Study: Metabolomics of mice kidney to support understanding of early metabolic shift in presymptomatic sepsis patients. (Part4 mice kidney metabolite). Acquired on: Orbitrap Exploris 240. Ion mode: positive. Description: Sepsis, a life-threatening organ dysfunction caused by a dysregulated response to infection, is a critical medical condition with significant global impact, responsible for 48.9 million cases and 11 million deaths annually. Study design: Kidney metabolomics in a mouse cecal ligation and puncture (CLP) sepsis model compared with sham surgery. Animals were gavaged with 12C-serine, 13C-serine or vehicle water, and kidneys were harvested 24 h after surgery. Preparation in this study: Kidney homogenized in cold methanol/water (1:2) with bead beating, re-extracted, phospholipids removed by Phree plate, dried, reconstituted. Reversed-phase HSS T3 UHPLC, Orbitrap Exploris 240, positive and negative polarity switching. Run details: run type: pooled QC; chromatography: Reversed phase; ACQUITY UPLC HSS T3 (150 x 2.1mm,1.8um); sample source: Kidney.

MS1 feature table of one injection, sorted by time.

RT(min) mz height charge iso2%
7.19 695.644 5.3e5 - -
7.19 699.880 5.3e5 - -
7.19 863.466 4.7e5 - -
7.19 973.097 4.5e5 - -
7.19 777.200 4.4e5 3 -
7.19 706.078 4.3e5 - -
7.19 736.893 4.1e5 - -
7.19 830.256 3.8e5 - -
7.19 973.699 3.7e5 - -
7.19 777.645 3.4e5 - -
7.19 699.580 3.2e5 - -
7.19 755.057 3.2e5 - -
7.19 81.070 2.4e5 - -
7.20 677.367 1.2e6 1 -
7.20 560.487 9.8e5 3 -
7.20 842.972 9.5e5 - -
7.20 701.403 9.3e5 - -
7.20 843.221 9.0e5 - -
7.20 155.107 8.0e5 - -
7.20 790.096 7.7e5 - -
7.20 366.236 7.5e5 - -
7.20 695.501 6.5e5 - -
7.20 701.153 5.7e5 2 -
7.20 711.289 5.5e5 - -
7.20 789.874 5.2e5 3 -
7.20 680.384 4.8e5 - -
7.20 685.165 4.1e5 - -
7.20 845.432 3.6e5 - -
7.20 761.029 3.4e5 - -
7.20 701.906 3.2e5 - -
7.20 888.488 3.1e5 - -
7.21 839.976 1.8e6 1 -
7.21 672.183 1.8e6 1 -
7.21 672.784 1.8e6 - -
7.21 726.659 1.7e6 - -
7.21 847.600 1.3e6 - -
7.21 560.654 1.0e6 - -
7.21 726.945 9.8e5 - -
7.21 672.985 9.6e5 - -
7.21 726.516 9.5e5 - -
7.21 847.934 9.4e5 - -
7.21 847.433 9.0e5 3 -
7.21 710.988 8.8e5 - -
7.21 711.188 7.7e5 - -
7.21 415.292 7.5e5 - -
7.21 710.888 7.1e5 - -
7.21 711.089 6.9e5 - -
7.21 588.831 5.7e5 2 -
7.21 560.321 4.6e5 - -
7.21 680.134 3.5e5 - -
7.21 117.091 2.8e5 - -
7.21 888.734 2.7e5 - -
7.22 756.429 2.0e6 1 -
7.22 857.987 1.4e6 2 -
7.22 686.791 1.3e6 - -
7.22 756.229 1.2e6 - -
7.22 630.693 1.2e6 - -
7.22 726.803 1.2e6 - -
7.22 686.591 1.1e6 - -
7.22 757.030 1.1e6 - -
7.22 630.525 1.0e6 2 -
7.22 857.735 8.2e5 2 -
7.22 686.993 6.5e5 - -
7.22 686.391 6.4e5 - -
7.22 619.343 5.6e5 2 -
7.22 687.193 4.9e5 - -
7.22 848.268 3.9e5 - -
7.22 273.167 3.8e5 - -
7.22 945.034 3.5e5 - -
7.22 687.363 3.3e5 - -
7.22 846.224 3.2e5 - -
7.22 572.661 2.5e5 - -
7.22 207.159 2.4e5 - -
7.23 756.630 1.8e6 - -
7.23 756.830 1.4e6 - -
7.23 547.312 1.3e6 2 -
7.23 598.998 1.3e6 3 -
7.23 945.283 8.9e5 - -
7.23 759.952 8.2e5 - -
7.23 759.701 7.6e5 2 -
7.23 813.447 7.2e5 3 -
7.23 562.571 7.2e5 - -
7.23 945.535 7.0e5 - -
7.23 562.822 5.9e5 - -
7.23 562.320 4.9e5 - -
7.23 776.436 3.8e5 - -
7.23 830.457 3.2e5 - -
7.23 713.601 3.0e5 - -
7.24 327.170 1.5e6 - -
7.24 199.094 1.2e6 - -
7.24 177.112 1.2e6 - -
7.24 103.039 1.0e6 - -
7.24 649.111 3.9e5 - -
7.24 330.239 3.8e5 - -
7.24 777.437 3.6e5 - -
7.24 573.338 3.6e5 - -
7.24 101.060 3.1e5 - -
7.25 155.047 1.1e6 - -
7.25 621.846 1.0e6 - -
7.25 354.179 8.1e5 - -
7.25 127.015 4.8e5 - -
7.25 741.697 4.4e5 - -
7.25 891.501 3.1e5 - -
7.25 648.985 2.8e5 - -
7.25 649.360 2.7e5 - -
7.26 689.394 6.3e5 - -
7.26 392.255 5.9e5 - -
7.26 356.254 4.1e5 - -
7.26 689.194 2.5e5 - -
7.27 603.670 1.3e6 3 -
7.27 181.071 1.2e6 - -
7.27 905.002 1.1e6 2 -
7.27 163.060 1.1e6 - -
7.27 669.112 9.9e5 - -
7.27 669.363 9.7e5 - -
7.27 88.021 8.6e5 - -
7.27 179.107 7.3e5 - -
7.27 675.187 6.4e5 - -
7.27 668.861 6.2e5 - -
7.27 732.424 6.0e5 3 -
7.27 189.037 5.5e5 - -
7.27 179.961 5.3e5 - -
7.27 861.492 5.3e5 - -
7.27 635.411 5.0e5 - -
7.27 876.258 4.9e5 - -
7.27 876.457 4.4e5 - -
7.27 863.215 4.2e5 - -
7.27 861.240 3.6e5 2 -
7.27 167.055 2.9e5 - -
7.29 843.731 9.7e5 2 -
7.29 843.983 8.6e5 - -
7.29 151.112 7.9e5 - -
7.29 189.112 7.7e5 - -
7.29 171.102 7.5e5 - -
7.29 203.128 6.9e5 - -
7.29 740.177 6.0e5 2 -
7.29 674.986 5.6e5 - -
7.29 675.388 5.6e5 - -
7.29 202.144 5.0e5 - -
7.29 843.481 4.7e5 - -
7.29 133.101 4.7e5 - -
7.29 740.929 4.6e5 - -
7.29 690.870 4.5e5 - -
7.29 675.587 4.3e5 - -
7.29 715.418 4.2e5 - -
7.29 223.130 4.1e5 - -
7.29 93.070 4.0e5 - -
7.29 183.102 3.8e5 - -
7.29 805.930 3.5e5 - -
7.29 123.117 3.3e5 - -
7.29 675.789 3.1e5 - -
7.29 775.767 2.7e5 3 -
7.29 142.123 2.5e5 - -
7.30 231.207 1.6e6 - -
7.30 658.880 1.6e6 2 -
7.30 842.252 1.2e6 - -
7.30 842.053 1.1e6 - -
7.30 265.035 1.1e6 - -
7.30 842.453 1.1e6 - -
7.30 841.852 9.0e5 - -
7.30 684.799 6.3e5 - -
7.30 684.943 5.9e5 - -
7.30 685.089 5.7e5 - -
7.30 227.022 5.4e5 - -
7.30 651.352 5.3e5 - -
7.30 702.047 4.6e5 - -
7.30 701.879 4.3e5 3 -
7.30 685.229 4.2e5 - -
7.30 798.764 3.9e5 - -
7.30 737.441 3.5e5 - -
7.30 867.577 3.2e5 - -
7.31 819.324 5.4e5 - -
7.31 651.603 5.3e5 - -
7.31 756.747 5.0e5 - -
7.31 776.149 4.8e5 - -
7.31 756.577 4.5e5 2 -
7.31 195.138 3.6e5 - -
7.31 648.925 2.8e5 - -
7.31 775.990 2.6e5 - -
7.31 819.212 2.4e5 - -
7.32 819.433 4.2e5 - -
7.32 756.910 2.9e5 - -
7.33 227.125 1.9e6 - -
7.33 172.133 1.6e6 - -
7.33 101.096 1.5e6 - -
7.33 443.323 1.0e6 - -
7.33 155.107 8.2e5 - -
7.33 819.380 5.5e5 - -
7.33 185.116 4.8e5 - -
7.33 195.099 4.6e5 - -
7.33 83.085 4.6e5 - -
7.33 173.117 4.0e5 - -
7.33 737.543 2.6e5 - -
7.33 154.123 2.6e5 - -
7.34 380.252 1.5e6 - -
7.34 213.160 5.1e5 - -
7.34 776.409 2.9e5 - -
7.35 129.091 6.6e5 - -
7.36 776.199 4.1e5 - -
7.37 198.149 1.1e6 - -
7.37 703.481 1.1e6 - -
7.37 651.368 8.5e5 - -
7.37 791.415 8.5e5 - -
7.37 776.078 7.6e5 - -
7.37 791.667 3.9e5 - -
7.38 89.071 1.2e6 - -
7.38 792.530 8.4e5 - -
7.38 854.149 7.8e5 - -
7.38 713.478 5.9e5 - -
7.38 177.127 5.6e5 - -
7.38 633.335 4.2e5 - -
7.38 186.149 3.9e5 - -
7.38 867.457 3.6e5 - -
7.40 183.138 1.1e6 - -
7.40 792.415 7.7e5 - -
7.40 758.404 7.5e5 - -
7.40 758.502 6.2e5 - -
7.40 713.176 4.9e5 - -
7.40 745.392 4.4e5 - -
7.41 265.035 9.7e5 - -
7.41 95.085 8.5e5 - -
7.41 222.146 8.4e5 - -
7.41 842.446 6.6e5 - -
7.41 334.178 6.4e5 - -
7.41 758.203 5.6e5 - -
7.41 201.148 5.3e5 - -
7.41 113.096 4.3e5 - -
7.41 810.482 4.3e5 - -
7.41 829.557 3.1e5 - -
7.42 289.212 1.1e6 - -
7.42 856.946 8.1e5 - -
7.42 761.621 7.0e5 3 -
7.42 856.824 6.5e5 - -
7.42 744.687 5.3e5 - -
7.43 556.408 2.2e6 - -
7.43 761.843 9.8e5 - -
7.43 857.074 7.2e5 - -
7.43 868.632 6.9e5 - -
7.43 685.760 5.6e5 - -
7.43 169.122 2.9e5 - -
7.44 350.181 2.2e6 - -
7.44 828.947 2.1e6 2 -
7.44 663.560 1.9e6 - -
7.44 663.359 1.5e6 - -
7.44 663.760 1.4e6 - -
7.44 761.734 1.3e6 3 -
7.44 355.137 1.2e6 - -
7.44 829.692 8.4e5 - -
7.44 753.838 7.6e5 - -
7.44 812.960 6.7e5 - -
7.44 848.069 5.5e5 - -
7.44 771.599 3.9e5 - -
7.44 90.977 2.9e5 - -
7.45 777.962 2.0e6 3 -
7.45 875.458 1.9e6 - -
7.45 875.332 1.5e6 - -
7.45 875.205 1.5e6 - -
7.45 778.184 1.4e6 - -
7.45 761.907 1.3e6 - -
7.45 700.467 1.3e6 - -
7.45 875.080 9.7e5 - -
7.45 700.366 9.4e5 - -
7.45 700.567 8.8e5 - -
7.46 728.205 1.9e6 - -
7.46 910.507 1.7e6 - -
7.46 543.463 1.6e6 3 -
7.46 729.007 1.6e6 - -
7.46 910.255 1.5e6 2 -
7.46 607.340 1.2e6 - -
7.46 607.507 1.2e6 - -
7.46 700.267 1.0e6 - -
7.46 820.438 9.8e5 - -
7.46 820.186 8.1e5 - -
7.46 543.296 8.0e5 3 -
7.46 372.286 7.6e5 - -
7.46 830.169 4.5e5 - -
7.47 748.221 1.6e6 - -
7.47 807.448 1.0e6 3 -
7.47 664.337 4.8e5 - -
7.48 748.420 1.8e6 - -
7.48 309.227 1.6e6 - -
7.48 748.619 1.6e6 - -
7.48 457.339 1.4e6 - -
7.50 71.430 1.8e6 - -
7.50 551.315 1.2e6 - -
7.50 798.940 6.4e5 - -
7.50 782.418 5.3e5 - -
7.51 782.021 1.9e6 - -
7.51 781.619 1.8e6 - -
7.51 562.908 1.5e6 - -
7.51 782.222 1.5e6 - -
7.52 709.129 1.1e6 - -
7.52 717.116 9.1e5 - -
7.52 945.168 8.7e5 - -
7.52 777.118 7.7e5 - -
7.52 203.086 5.6e5 - -
7.56 212.165 1.3e6 - -
7.57 158.027 1.5e6 - -
7.57 236.072 1.4e6 - -
7.58 151.112 4.7e5 - -
7.59 214.180 1.8e6 - -
7.59 743.423 9.6e5 - -
7.59 159.065 9.1e5 - -
7.59 268.188 8.8e5 - -
7.59 686.379 4.3e5 - -
7.59 163.060 3.6e5 - -
7.61 798.867 2.2e6 - -
7.61 799.049 2.0e6 - -
7.61 878.652 2.0e6 - -
7.61 878.954 1.4e6 - -
7.61 798.684 9.3e5 - -
7.62 798.957 2.1e6 - -
7.62 878.752 1.6e6 - -
7.62 878.552 1.4e6 - -
7.62 798.775 1.4e6 - -
7.62 878.852 1.2e6 - -
7.62 799.140 1.2e6 - -
7.62 878.452 8.0e5 - -
7.62 207.138 7.9e5 - -
7.62 732.546 6.7e5 - -
7.62 732.628 4.8e5 - -
7.62 80.049 3.6e5 - -
7.63 203.128 1.2e6 - -
7.63 216.196 7.6e5 - -
7.63 951.585 4.0e5 - -
7.63 185.117 3.8e5 - -
7.63 314.850 3.2e5 - -
7.64 181.122 8.9e5 - -
7.64 483.304 8.0e5 - -
7.65 381.254 9.3e5 - -
7.65 527.330 7.8e5 - -
7.66 205.143 1.3e6 - -
7.66 824.450 1.2e6 - -
7.66 586.040 9.5e5 - -
7.66 586.183 9.1e5 - -
7.66 824.250 8.5e5 - -
7.66 586.326 6.1e5 - -
7.66 692.366 5.6e5 - -
7.67 257.222 1.3e6 - -
7.67 687.376 1.2e6 - -
7.67 241.141 7.3e5 - -
7.67 830.637 7.0e5 - -
7.67 186.149 6.7e5 - -
7.67 223.133 6.3e5 - -
7.67 144.138 5.9e5 - -
7.67 824.851 4.8e5 - -
7.67 850.625 3.5e5 - -
7.67 381.298 3.4e5 - -
7.67 201.148 3.4e5 - -
7.68 332.161 2.0e6 - -
7.68 337.116 8.5e5 - -
7.68 708.087 7.0e5 3 -
7.68 315.134 6.8e5 - -
7.68 367.269 6.0e5 - -
7.68 169.122 3.1e5 - -
7.69 384.296 9.6e5 - -
7.69 163.075 9.1e5 - -
7.69 822.475 3.8e5 - -
7.72 259.238 1.6e6 - -
7.72 682.290 2.7e5 - -
7.73 217.122 1.6e6 - -
7.73 257.115 8.8e5 - -
7.73 200.165 3.8e5 - -
7.73 281.173 3.3e5 - -
7.74 339.054 1.4e6 - -
7.75 495.224 1.1e6 - -
7.75 113.060 7.9e5 - -
7.75 199.180 4.1e5 - -
7.76 229.180 2.0e6 - -
7.76 810.871 1.4e6 - -
7.76 810.780 1.3e6 - -
7.76 177.055 1.3e6 - -
7.76 243.195 1.1e6 - -
7.76 810.964 9.3e5 - -
7.76 810.326 8.1e5 - -
7.76 242.211 7.6e5 - -
7.76 227.212 6.6e5 - -
7.76 97.101 3.9e5 - -
7.76 851.813 3.5e5 - -
7.77 810.599 1.9e6 - -
7.77 810.418 1.9e6 - -
7.77 266.152 1.7e6 1 -
7.77 298.178 1.4e6 - -
7.77 891.656 1.4e6 - -
7.77 891.360 1.3e6 2 -
7.77 249.149 8.4e5 - -
7.77 891.257 7.5e5 2 -
7.77 95.085 6.6e5 - -
7.77 83.085 3.8e5 - -
7.78 109.101 1.9e6 - -
7.78 235.133 5.5e5 - -
7.78 167.107 2.7e5 - -
7.79 241.178 8.5e5 - -
7.79 617.357 4.8e5 - -
7.79 255.158 4.7e5 - -
7.80 195.138 3.3e5 - -
7.81 346.223 7.9e5 - -
7.81 175.112 7.2e5 - -
7.81 191.164 5.8e5 - -
7.81 219.138 4.2e5 - -
